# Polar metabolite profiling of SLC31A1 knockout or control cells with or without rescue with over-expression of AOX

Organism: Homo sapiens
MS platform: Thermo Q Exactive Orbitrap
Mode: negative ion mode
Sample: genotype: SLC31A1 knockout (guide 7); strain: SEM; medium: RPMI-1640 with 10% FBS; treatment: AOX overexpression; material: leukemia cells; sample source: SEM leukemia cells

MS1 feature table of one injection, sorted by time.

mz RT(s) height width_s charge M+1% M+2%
173.018 160 1.5e5 27 - - -
109.041 160 1.4e5 45 - - -
149.045 160 1.1e5 8 - - -
179.059 160 1.1e5 9 - - -
212.003 160 8.1e4 9 - - -
114.936 160 7.7e4 6 - - -
135.100 160 7.5e4 8 - - -
297.026 161 8.9e4 11 - - -
339.030 162 2.8e5 20 - - -
533.992 162 2.4e5 16 - - -
122.025 162 1.9e5 60 - - -
181.062 162 1.5e5 33 - - -
348.978 162 1.3e5 6 - - -
211.073 162 1.1e5 21 - - -
415.008 162 9.7e4 20 - - -
311.915 162 8.3e4 3 - - -
101.061 163 4.8e5 26 - - -
190.055 163 2.9e5 23 - - -
121.004 163 1.2e5 8 - - -
163.077 163 7.6e4 8 - - -
152.971 165 3.2e5 6 - - -
353.050 165 2.1e5 20 1 27 -
84.009 165 1.5e5 33 - - -
120.995 165 1.1e5 6 - - -
100.040 166 9.5e5 20 - - -
121.030 166 8.5e5 29 - - -
178.984 166 4.3e5 17 - - -
148.946 166 1.8e5 6 - - -
209.003 166 1.5e5 24 - - -
563.021 166 1.4e5 15 - - -
192.013 166 1.1e5 30 - - -
115.004 166 8.7e4 62 - - -
534.995 166 8.6e4 11 - - -
86.025 166 7.5e4 6 - - -
253.047 167 1.2e5 28 - - -
399.058 167 9.3e4 18 - - -
87.009 168 3.7e5 12 - - -
148.989 168 3.0e5 8 - - -
149.042 168 1.5e5 8 - - -
179.046 168 1.4e5 29 - - -
143.035 168 1.1e5 9 - - -
163.985 168 1.1e5 50 - - -
110.025 168 9.1e4 9 - - -
354.030 168 8.7e4 15 - - -
113.024 169 5.0e5 49 - - -
116.035 169 2.2e5 31 - - -
341.100 169 1.4e5 17 - - -
194.007 169 1.0e5 23 - - -
213.041 169 9.5e4 9 - - -
366.970 171 2.7e5 34 - - -
123.010 171 1.9e5 9 - - -
349.009 171 1.6e5 21 - - -
185.112 171 1.1e5 20 - - -
442.933 171 9.7e4 32 - - -
789.554 171 9.1e4 10 - - -
154.088 171 8.1e4 12 - - -
287.041 171 7.8e4 13 - - -
648.986 172 4.3e5 13 1 31 -
333.014 172 1.4e6 20 1 17 12
424.992 172 1.0e6 21 - - -
381.003 172 1.0e6 20 - - -
242.013 172 6.3e5 19 1 14 7
490.881 172 4.8e5 32 1 21 -
227.021 172 4.6e5 17 - - -
412.956 172 3.8e5 20 - - -
148.988 172 3.3e5 12 - - -
382.973 172 3.1e5 18 - - -
378.987 172 2.8e5 27 - - -
209.057 172 2.7e5 33 - - -
847.008 172 1.6e5 8 - - -
383.966 172 1.5e5 19 - - -
321.966 172 1.2e5 18 - - -
276.987 172 1.1e5 13 - - -
480.891 172 9.7e4 15 - - -
156.989 172 9.4e4 12 - - -
297.153 172 8.3e4 8 - - -
341.062 172 8.2e4 6 - - -
420.034 172 7.8e4 13 - - -
224.002 172 7.6e4 5 - - -
257.031 173 3.4e5 17 - - -
454.969 173 2.3e5 18 - - -
198.041 174 1.3e5 15 - - -
180.012 174 9.9e4 12 - - -
290.979 175 2.6e5 30 - - -
408.981 175 1.5e5 16 - - -
492.877 175 1.1e5 36 - - -
886.560 175 9.3e4 17 - - -
374.246 175 8.5e4 20 - - -
223.073 175 7.4e4 4 - - -
319.970 177 1.4e6 21 1 19 -
411.964 177 6.6e5 21 - - -
332.006 177 2.3e5 21 - - -
364.988 177 2.2e5 25 - - -
335.017 177 2.0e5 27 - - -
178.927 177 1.7e5 6 - - -
382.005 177 1.5e5 25 - - -
204.981 177 1.4e5 10 - - -
121.998 177 1.0e5 10 - - -
400.949 177 8.7e4 18 - - -
870.592 177 8.0e4 11 - - -
166.999 178 5.2e5 22 - - -
178.985 178 3.8e5 13 - - -
193.062 178 2.1e5 22 - - -
171.013 178 1.3e5 13 - - -
275.988 178 1.3e5 13 - - -
110.025 178 1.0e5 10 - - -
117.056 178 1.0e5 18 - - -
145.051 178 1.0e5 10 - - -
186.114 178 8.7e4 7 - - -
547.963 179 3.1e5 18 1 27 -
381.970 180 1.5e6 27 - - -
124.991 180 1.4e6 9 - - -
256.046 180 9.3e5 30 - - -
167.994 180 5.9e5 21 - - -
392.987 180 2.5e5 28 - - -
179.056 180 2.3e5 30 - - -
130.051 180 1.8e5 42 - - -
149.042 180 1.7e5 18 - - -
456.972 180 1.2e5 18 - - -
120.995 180 1.1e5 15 - - -
436.047 180 8.8e4 15 - - -
222.015 180 8.1e4 6 - - -
154.015 181 3.2e5 25 - - -
88.004 181 1.3e5 30 - - -
182.010 181 9.4e4 23 - - -
462.901 182 1.8e5 26 - - -
461.908 183 4.5e5 27 - - -
153.989 183 2.0e5 6 - - -
106.996 183 1.8e5 6 - - -
137.024 183 1.8e5 28 - - -
347.035 183 1.4e5 25 - - -
221.022 183 1.3e5 25 - - -
186.005 183 1.2e5 15 - - -
213.041 183 1.2e5 6 - - -
223.073 183 1.0e5 4 - - -
257.050 183 1.0e5 21 - - -
224.986 183 9.3e4 4 - - -
309.171 183 9.2e4 16 - - -
141.019 183 8.8e4 10 - - -
396.999 184 6.0e5 30 - - -
366.978 184 4.8e5 31 - - -
426.705 184 1.6e5 6 - - -
89.024 184 9.7e5 16 - - -
135.030 184 9.6e5 15 - - -
151.964 184 8.0e5 37 - - -
117.019 184 7.9e5 18 - - -
169.015 184 4.0e5 16 - - -
179.000 184 3.6e5 7 - - -
260.923 184 3.5e5 24 - - -
71.014 184 3.1e5 21 - - -
149.000 184 2.9e5 10 - - -
152.983 184 2.4e5 9 - - -
886.859 184 2.3e5 15 - - -
552.935 184 1.6e5 12 - - -
144.959 184 1.5e5 7 - - -
196.007 184 7.6e4 9 - - -
333.092 185 9.0e4 13 - - -
95.980 186 2.0e5 96 - - -
151.001 186 1.7e5 18 - - -
150.998 186 1.4e5 9 - - -
854.889 187 1.5e6 13 - - -
274.984 187 8.4e5 23 - - -
856.886 187 5.5e5 13 - - -
161.009 187 5.3e5 12 - - -
120.009 187 4.8e5 64 - - -
179.000 187 3.1e5 6 - - -
876.869 187 2.7e5 13 - - -
165.992 187 2.5e5 9 - - -
171.030 187 2.4e5 16 - - -
295.964 187 2.3e5 15 - - -
269.031 187 2.2e5 16 - - -
325.020 187 1.6e5 12 - - -
261.937 187 1.5e5 7 - - -
263.955 187 8.7e4 9 - - -
426.891 188 6.0e5 4 - - -
398.003 188 1.1e5 19 - - -
153.007 189 4.4e5 19 - - -
184.970 189 3.4e5 9 - - -
448.921 189 2.2e5 16 - - -
308.960 189 2.0e5 11 - - -
113.960 189 1.7e5 9 - - -
436.046 189 1.5e5 4 - - -
88.004 189 1.3e5 6 - - -
404.930 189 1.2e5 14 - - -
136.041 189 1.1e5 7 - - -
229.035 189 1.1e5 7 - - -
279.045 189 9.5e4 13 - - -
347.055 189 8.6e4 10 - - -
114.968 190 4.3e5 24 - - -
184.952 190 3.4e5 9 - - -
290.957 190 3.0e5 13 - - -
200.956 190 2.3e5 15 - - -
98.025 190 2.1e5 37 - - -
154.993 190 1.9e5 13 - - -
185.027 190 1.9e5 9 - - -
149.042 190 1.5e5 6 - - -
261.959 192 7.7e5 22 - - -
855.892 192 6.2e5 15 - - -
85.030 192 2.5e5 9 - - -
322.981 192 2.3e5 15 - - -
148.946 192 1.8e5 18 - - -
228.051 192 1.6e5 6 - - -
211.073 192 1.6e5 7 - - -
299.041 192 1.6e5 4 - - -
152.938 192 1.5e5 12 - - -
194.007 192 1.3e5 6 - - -
173.018 192 1.0e5 6 - - -
398.953 193 1.7e5 21 - - -
170.958 193 9.0e5 29 - - -
426.962 193 6.5e5 16 - - -
150.986 193 3.2e5 27 - - -
151.994 193 3.0e5 24 - - -
127.976 193 2.4e5 13 - - -
169.008 193 2.3e5 16 - - -
230.963 193 2.0e5 10 - - -
231.955 193 2.0e5 12 - - -
293.952 193 2.0e5 4 - - -
127.968 193 1.7e5 10 - - -
426.999 194 7.1e5 10 - - -
94.996 195 6.1e5 15 - - -
153.988 195 5.5e5 10 - - -
190.970 195 3.9e5 16 - - -
133.051 195 3.3e5 21 - - -
395.036 196 5.1e5 5 - - -
383.951 196 6.6e5 18 - - -
229.954 196 5.8e5 18 - - -
80.965 196 4.8e5 145 - - -
302.967 196 4.1e5 16 - - -
141.955 196 2.2e5 13 - - -
140.971 196 2.1e5 12 - - -
156.966 198 7.7e5 21 - - -
152.984 198 7.6e5 4 - - -
430.930 198 7.5e5 25 - - -
520.964 198 6.6e5 14 - - -
426.914 198 6.5e5 13 - - -
106.736 198 3.3e5 18 - - -
335.947 198 2.1e5 12 - - -
620.956 198 1.9e5 6 - - -
291.957 199 1.5e6 46 - - -
73.030 199 7.6e5 13 - - -
152.983 199 6.6e5 7 - - -
167.989 199 5.2e5 25 - - -
152.971 200 1.0e6 46 - - -
618.958 202 1.5e6 12 1 33 -
130.023 202 7.8e5 15 - - -
139.964 202 6.8e5 22 - - -
416.947 202 4.4e5 9 - - -
128.964 203 1.2e6 29 - - -
215.988 203 7.2e5 6 - - -
92.014 203 4.2e5 10 - - -
394.882 205 8.4e5 4 - - -
257.938 205 7.0e5 4 - - -
175.982 205 5.5e5 7 - - -
142.963 206 1.6e6 37 - - -
87.996 206 8.6e5 7 - - -
294.961 208 1.5e6 39 - - -
153.988 208 1.3e6 9 - - -
197.481 208 1.2e6 12 - - -
154.967 208 8.0e5 6 - - -
212.018 208 7.5e5 6 - - -
154.995 209 1.4e6 32 - - -
152.983 209 1.3e6 7 - - -
310.978 209 7.4e5 4 - - -
153.007 209 5.9e5 7 - - -
395.051 210 1.2e6 10 - - -
173.007 211 8.1e5 6 - - -
138.980 212 1.5e6 7 - - -
123.009 212 1.0e6 32 - - -
175.486 214 1.6e6 15 - - -
277.990 215 1.3e6 4 - - -
234.985 215 1.2e6 7 - - -
243.985 215 1.1e6 6 - - -
305.979 215 9.2e5 6 - - -
258.084 216 1.4e6 9 - - -
175.982 217 1.6e6 9 - - -
293.968 217 1.5e6 43 - - -
201.002 217 1.3e6 12 - - -
229.016 217 1.2e6 10 - - -
185.961 217 1.1e6 32 - - -
87.996 217 1.1e6 6 - - -
340.954 217 9.1e5 13 - - -
202.014 217 7.7e5 9 - - -
197.992 218 1.2e6 6 - - -
153.946 218 7.9e5 12 - - -
306.957 221 1.2e6 19 - - -
234.970 221 1.1e6 10 - - -
307.015 222 1.2e6 7 - - -
257.938 222 1.3e6 5 - - -
188.984 222 1.2e6 21 - - -
88.107 222 8.9e5 6 - - -
303.957 224 6.0e5 22 - - -
824.912 224 1.4e6 32 - - -
234.970 225 1.4e6 9 - - -
76.748 225 9.4e5 7 - - -
139.023 225 9.0e5 7 - - -
189.979 228 1.6e6 19 - - -
147.015 228 1.2e6 6 - - -
306.842 228 1.1e6 5 - - -
78.906 228 1.1e6 22 - - -
234.985 228 9.2e5 4 - - -
198.014 230 1.1e6 9 - - -
138.942 231 1.2e6 22 - - -
88.106 233 7.5e5 9 - - -
229.016 234 1.5e6 12 - - -
234.985 234 9.3e5 10 - - -
161.989 234 6.9e5 6 - - -
108.004 236 1.5e6 10 - - -
228.008 236 1.4e6 25 - - -
307.129 237 1.2e6 7 - - -
154.048 239 1.2e6 6 - - -
286.971 239 1.1e6 4 - - -
618.959 240 1.2e6 17 - - -
275.013 240 8.3e5 12 - - -
167.988 242 1.4e6 6 - - -
181.992 243 1.4e6 13 - - -
201.002 243 1.3e6 15 - - -
306.845 243 1.2e6 11 - - -
76.748 245 1.0e6 9 - - -
154.994 246 1.4e6 6 - - -
197.006 246 1.3e6 6 - - -
258.875 246 1.1e6 5 - - -
307.131 246 9.0e5 4 - - -
263.974 247 7.3e5 12 - - -
310.979 248 1.5e6 3 - - -
153.947 248 1.3e6 12 - - -
303.957 250 7.9e5 6 - - -
156.996 250 9.7e5 6 - - -
138.942 252 1.4e6 6 - - -
78.906 252 1.0e6 18 - - -
618.958 253 1.1e6 6 - - -
147.015 253 1.6e6 9 - - -
122.993 253 1.6e6 7 - - -
108.003 253 1.5e6 9 - - -
307.129 256 1.4e6 5 - - -
155.988 256 1.4e6 10 - - -
259.095 258 9.3e5 4 - - -
241.974 259 1.6e6 13 - - -
303.957 260 8.0e5 6 - - -
422.998 261 1.6e6 30 - - -
235.978 261 1.3e6 4 - - -
200.983 261 1.2e6 9 - - -
260.013 266 9.8e5 10 - - -
88.107 267 1.5e6 35 - - -
306.842 267 1.4e6 5 - - -
108.004 268 1.6e6 12 - - -
273.992 269 5.9e5 6 - - -
302.015 271 1.5e6 30 - - -
181.992 271 1.5e6 7 - - -
243.989 271 1.5e6 60 - - -
78.906 271 1.5e6 13 - - -
307.129 271 1.3e6 3 - - -
234.985 273 1.2e6 15 - - -
201.997 276 1.5e6 6 - - -
78.906 277 1.3e6 9 - - -
395.065 278 1.3e6 6 - - -
306.845 279 1.5e6 3 - - -
138.942 280 1.5e6 28 - - -
176.018 283 1.4e6 12 - - -
154.048 283 1.4e6 7 - - -
156.001 286 1.5e6 7 - - -
150.002 290 1.3e6 7 - - -
306.843 292 1.4e6 9 - - -
243.989 293 1.4e6 10 - - -
147.030 295 1.5e6 9 - - -
108.003 295 1.5e6 6 - - -
427.941 296 1.5e6 3 - - -
78.906 298 1.5e6 10 - - -
234.985 298 1.3e6 6 - - -
167.988 298 1.0e6 6 - - -
235.978 299 1.4e6 9 - - -
399.963 302 6.8e5 10 - - -
427.942 302 1.4e6 7 - - -
292.965 302 1.4e6 3 - - -
139.030 304 1.6e6 31 - - -
194.011 304 1.4e6 6 - - -
258.034 304 1.2e6 6 - - -
260.013 305 1.0e6 22 - - -
176.984 305 1.6e6 6 - - -
188.984 307 1.5e6 21 - - -
167.988 310 1.4e6 9 - - -
234.985 311 9.8e5 7 - - -
243.989 312 1.3e6 13 - - -
302.015 312 9.2e5 12 - - -
154.048 313 1.2e6 15 - - -
78.906 313 9.4e5 21 - - -
141.985 314 1.5e6 7 - - -
229.962 315 1.1e6 7 - - -
270.042 315 1.0e6 15 - - -
259.949 315 5.1e5 7 - - -
189.992 315 1.5e6 7 - - -
759.975 317 1.6e6 13 - - -
170.020 317 1.5e6 6 - - -
395.914 318 1.2e6 10 - - -
138.942 318 1.1e6 22 - - -
228.997 318 6.0e5 4 - - -
212.018 320 1.4e6 12 - - -
257.938 320 1.3e6 6 - - -
234.985 320 9.6e5 6 - - -
305.979 320 9.5e5 7 - - -
241.974 320 8.3e5 5 - - -
